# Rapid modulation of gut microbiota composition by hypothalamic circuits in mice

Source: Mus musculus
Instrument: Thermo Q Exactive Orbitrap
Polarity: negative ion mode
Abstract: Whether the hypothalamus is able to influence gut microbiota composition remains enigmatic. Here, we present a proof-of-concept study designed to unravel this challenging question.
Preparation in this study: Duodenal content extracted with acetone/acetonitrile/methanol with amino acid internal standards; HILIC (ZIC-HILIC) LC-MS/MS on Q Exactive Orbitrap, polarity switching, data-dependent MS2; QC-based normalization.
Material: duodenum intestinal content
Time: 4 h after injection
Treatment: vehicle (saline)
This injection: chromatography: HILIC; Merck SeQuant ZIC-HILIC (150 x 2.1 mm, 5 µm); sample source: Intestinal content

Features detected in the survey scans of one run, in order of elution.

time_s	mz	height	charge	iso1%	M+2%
1239	68.9958	3.3e5	-	-	-
1239	164.9283	2.0e5	-	-	-
1239	259.9334	1.6e5	-	-	-
1239	182.9977	9.8e4	-	-	-
1239	229.0062	7.5e4	-	-	-
1239	91.9911	6.6e4	-	-	-
1239	155.8753	4.9e4	-	-	-
1239	88.0412	4.8e4	-	-	-
1239	144.0466	3.9e4	-	-	-
1239	415.2701	3.8e4	-	-	-
1239	135.9722	3.1e4	-	-	-
1239	180.0602	3.1e4	-	-	-
1242	90.9811	4.8e5	-	-	-
1242	170.8342	2.1e5	-	-	-
1242	286.9695	8.4e4	-	-	-
1242	289.0676	7.7e4	-	-	-
1242	182.9807	7.1e4	-	-	-
1242	99.0095	5.4e4	-	-	-
1242	153.0316	4.9e4	-	-	-
1242	88.0045	4.0e4	-	-	-
1242	451.2703	3.7e4	-	-	-
1246	159.0310	7.2e4	-	-	-
1246	154.8996	3.2e4	-	-	-
1246	125.8740	3.1e4	-	-	-
1249	148.0449	1.2e5	-	-	-
1249	181.9184	9.7e4	-	-	-
1249	325.2386	5.2e4	-	-	-
1249	195.8559	4.5e4	-	-	-
1249	354.9578	4.0e4	-	-	-
1252	94.9726	9.4e4	-	-	-
1252	198.9083	6.1e4	-	-	-
1252	197.8528	5.7e4	-	-	-
1252	236.9536	4.5e4	-	-	-
1252	189.0413	4.2e4	-	-	-
1252	146.0293	4.0e4	-	-	-
1252	169.0629	3.2e4	-	-	-
1255	90.9806	4.0e5	-	-	-
1255	174.8297	4.1e4	-	-	-
1255	126.9062	3.8e4	-	-	-
1255	124.8923	3.4e4	-	-	-
1258	228.9994	1.4e5	-	-	-
1258	69.0094	4.4e4	-	-	-
1262	90.9931	1.3e5	-	-	-
1262	98.0257	5.5e4	-	-	-
1262	155.0474	4.4e4	-	-	-
1262	243.0623	4.1e4	-	-	-
1262	171.9873	3.2e4	-	-	-
1262	173.0577	3.0e4	-	-	-
1265	159.9874	4.9e4	-	-	-
1265	447.2755	4.8e4	-	-	-
1268	453.2856	9.1e4	-	-	-
1268	173.0941	5.8e4	-	-	-
1268	160.0415	4.7e4	-	-	-
1268	138.8614	4.3e4	-	-	-
1268	156.0677	4.3e4	-	-	-
1268	159.0674	4.3e4	-	-	-
1268	186.0780	3.8e4	-	-	-
1268	297.2434	3.5e4	-	-	-
1271	90.9817	4.2e5	-	-	-
1271	91.0280	4.1e5	-	-	-
1271	131.0726	8.5e4	-	-	-
1271	146.9245	5.6e4	-	-	-
1271	181.9481	5.0e4	-	-	-
1271	114.0573	3.9e4	-	-	-
1271	188.8586	3.6e4	-	-	-
1271	218.8765	3.5e4	-	-	-
1271	256.9366	2.9e4	-	-	-
1271	453.3052	2.9e4	-	-	-
1274	197.8085	3.4e5	-	-	-
1274	195.8115	2.8e5	-	-	-
1274	199.8057	1.8e5	-	-	-
1274	259.8160	9.9e4	-	-	-
1274	201.1251	7.7e4	-	-	-
1274	181.9386	6.5e4	-	-	-
1274	74.0249	5.2e4	-	-	-
1274	192.0673	4.4e4	-	-	-
1274	304.2363	4.3e4	-	-	-
1274	207.8373	4.1e4	-	-	-
1274	73.0296	3.6e4	-	-	-
1274	160.8804	2.8e4	-	-	-
1278	255.8221	3.1e5	-	-	-
1278	257.8193	2.2e5	-	-	-
1278	132.0679	7.5e4	-	-	-
1278	265.9503	7.4e4	-	-	-
1278	181.0378	5.9e4	-	-	-
1278	200.0936	4.7e4	-	-	-
1278	315.8334	4.4e4	-	-	-
1278	158.0470	4.2e4	-	-	-
1281	118.9053	5.5e4	-	-	-
1281	114.9911	4.3e4	-	-	-
1284	91.0158	1.2e5	-	-	-
1284	187.8731	5.8e4	-	-	-
1284	243.0098	3.4e4	-	-	-
1287	191.8629	4.4e4	-	-	-
1287	110.0260	3.9e4	-	-	-
1287	289.9017	3.8e4	-	-	-
1291	136.0357	6.2e4	-	-	-
1291	127.0050	5.8e4	-	-	-
1291	187.9351	3.3e4	-	-	-
1294	188.8623	2.4e5	-	-	-
